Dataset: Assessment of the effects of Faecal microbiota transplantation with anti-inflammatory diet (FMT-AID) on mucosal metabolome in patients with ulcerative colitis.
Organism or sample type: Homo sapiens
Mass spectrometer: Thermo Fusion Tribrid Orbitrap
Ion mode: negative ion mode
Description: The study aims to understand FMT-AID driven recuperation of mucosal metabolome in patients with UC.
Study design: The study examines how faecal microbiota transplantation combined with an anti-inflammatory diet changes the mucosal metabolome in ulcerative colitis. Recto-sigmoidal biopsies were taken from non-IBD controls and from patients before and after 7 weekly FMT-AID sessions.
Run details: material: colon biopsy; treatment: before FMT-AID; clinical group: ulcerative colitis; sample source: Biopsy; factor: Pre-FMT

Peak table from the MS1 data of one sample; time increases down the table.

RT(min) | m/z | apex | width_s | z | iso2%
9.97 | 433.1911 | 7.3e4 | 21 | 1 | -
9.97 | 243.1967 | 6.8e4 | 9 | - | -
9.97 | 287.2230 | 4.9e4 | 18 | - | -
9.97 | 451.1638 | 4.7e4 | 23 | 1 | 40
9.97 | 343.2126 | 3.7e4 | 11 | - | -
9.97 | 337.1331 | 3.0e4 | 7 | - | -
9.97 | 580.2353 | 2.8e4 | 18 | - | -
9.97 | 616.2849 | 2.5e4 | 20 | - | -
9.97 | 349.2382 | 2.3e4 | 21 | - | -
9.97 | 376.9853 | 2.2e4 | 7 | - | -
9.97 | 331.1916 | 2.0e4 | 11 | - | -
9.97 | 607.4736 | 1.8e4 | 7 | - | -
9.97 | 439.2077 | 1.8e4 | 20 | - | -
9.97 | 501.1787 | 1.2e4 | 12 | - | -
9.97 | 306.1172 | 9.7e3 | 16 | - | -
9.97 | 112.9877 | 8.5e3 | 16 | - | -
10.00 | 361.2391 | 5.4e4 | 20 | 1 | -
10.00 | 490.1664 | 3.8e4 | 21 | 1 | -
10.00 | 690.3963 | 2.3e4 | 12 | 1 | -
10.00 | 300.2546 | 1.7e4 | 7 | - | -
10.00 | 339.2106 | 1.6e4 | 27 | - | -
10.00 | 130.9288 | 1.5e4 | 78 | - | -
10.00 | 448.1559 | 1.5e4 | 12 | - | -
10.00 | 100.9351 | 1.3e4 | 37 | - | -
10.00 | 449.1639 | 1.3e4 | 18 | - | -
10.00 | 303.2249 | 1.2e4 | 11 | - | -
10.00 | 195.1391 | 1.0e4 | 12 | - | -
10.00 | 102.9377 | 9.2e3 | 21 | - | -
10.03 | 215.1653 | 1.0e5 | 7 | - | -
10.03 | 326.7663 | 4.7e4 | 7 | - | -
10.03 | 339.1657 | 4.5e4 | 9 | - | -
10.03 | 309.2073 | 4.4e4 | 11 | - | -
10.03 | 489.2607 | 2.8e4 | 12 | - | -
10.03 | 432.1611 | 2.3e4 | 23 | - | -
10.03 | 453.2312 | 1.8e4 | 27 | - | -
10.03 | 303.2433 | 1.6e4 | 18 | - | -
10.03 | 303.1753 | 1.5e4 | 11 | - | -
10.03 | 480.1945 | 1.4e4 | 11 | - | -
10.03 | 480.4252 | 1.3e4 | 14 | - | -
10.03 | 303.2909 | 1.3e4 | 16 | - | -
10.03 | 450.2710 | 1.3e4 | 43 | - | -
10.03 | 100.9224 | 1.0e4 | 23 | - | -
10.03 | 100.9444 | 1.0e4 | 55 | - | -
10.03 | 422.1324 | 9.2e3 | 7 | - | -
10.06 | 264.0879 | 5.0e4 | 7 | - | -
10.06 | 380.2808 | 5.0e4 | 7 | - | -
10.06 | 488.3147 | 3.4e4 | 21 | - | -
10.06 | 383.1764 | 3.0e4 | 11 | - | -
10.06 | 341.2335 | 2.3e4 | 25 | - | -
10.06 | 385.1737 | 1.6e4 | 9 | - | -
10.06 | 666.3961 | 1.1e4 | 7 | - | -
10.06 | 255.2331 | 1.1e4 | 34 | - | -
10.06 | 100.9349 | 1.1e4 | 27 | - | -
10.06 | 297.1627 | 9.7e3 | 9 | - | -
10.09 | 539.2795 | 3.7e4 | 7 | - | -
10.09 | 443.3048 | 3.4e4 | 7 | - | -
10.09 | 239.1654 | 3.1e4 | 7 | - | -
10.09 | 283.1917 | 2.9e4 | 18 | - | -
10.09 | 253.0831 | 2.0e4 | 7 | - | -
10.09 | 307.1914 | 1.5e4 | 7 | - | -
10.09 | 215.1289 | 1.1e4 | 11 | - | -
10.09 | 227.1654 | 1.0e4 | 7 | - | -
10.09 | 180.0302 | 9.3e3 | 12 | - | -
10.12 | 491.2764 | 9.8e4 | 7 | - | -
10.12 | 271.1917 | 7.9e4 | 7 | - | -
10.12 | 367.1916 | 4.8e4 | 9 | - | -
10.12 | 295.1916 | 1.4e4 | 7 | - | -
10.12 | 325.2384 | 1.3e4 | 14 | - | -
10.12 | 534.3569 | 1.3e4 | 18 | - | -
10.12 | 367.1587 | 1.1e4 | 41 | - | -
10.14 | 483.3328 | 9.3e4 | 7 | 1 | -
10.14 | 279.2331 | 8.3e4 | 16 | 1 | -
10.14 | 247.1705 | 8.1e4 | 7 | - | -
10.14 | 516.2944 | 3.3e4 | 7 | - | -
10.14 | 347.1995 | 3.1e4 | 12 | - | -
10.14 | 302.6336 | 2.2e4 | 77 | - | -
10.14 | 255.1967 | 2.0e4 | 16 | - | -
10.14 | 412.9667 | 1.1e4 | 48 | - | -
10.14 | 397.0612 | 1.1e4 | 20 | - | -
10.17 | 645.3397 | 8.1e4 | 9 | 1 | -
10.17 | 379.1571 | 7.4e4 | 29 | 1 | -
10.17 | 389.2370 | 6.1e4 | 12 | - | -
10.17 | 391.2854 | 5.8e4 | 7 | - | -
10.17 | 393.1719 | 4.7e4 | 71 | 1 | -
10.17 | 267.1439 | 4.1e4 | 137 | - | -
10.17 | 257.2124 | 3.8e4 | 11 | - | -
10.17 | 481.2813 | 2.5e4 | 9 | - | -
10.17 | 427.1640 | 2.3e4 | 14 | - | -
10.17 | 466.1665 | 2.2e4 | 14 | - | -
10.17 | 484.2764 | 1.9e4 | 126 | - | -
10.17 | 419.0510 | 1.8e4 | 11 | - | -
10.17 | 369.1745 | 1.4e4 | 85 | - | -
10.17 | 740.5243 | 1.3e4 | 61 | - | -
10.17 | 147.0298 | 1.2e4 | 23 | - | -
10.17 | 88.0402 | 9.1e3 | 39 | - | -
10.20 | 402.3591 | 6.4e4 | 9 | - | -
10.20 | 470.3488 | 3.6e4 | 7 | - | -
10.20 | 365.1405 | 2.5e4 | 69 | - | -
10.20 | 355.1952 | 2.4e4 | 144 | - | -
10.20 | 377.2101 | 2.2e4 | 11 | - | -
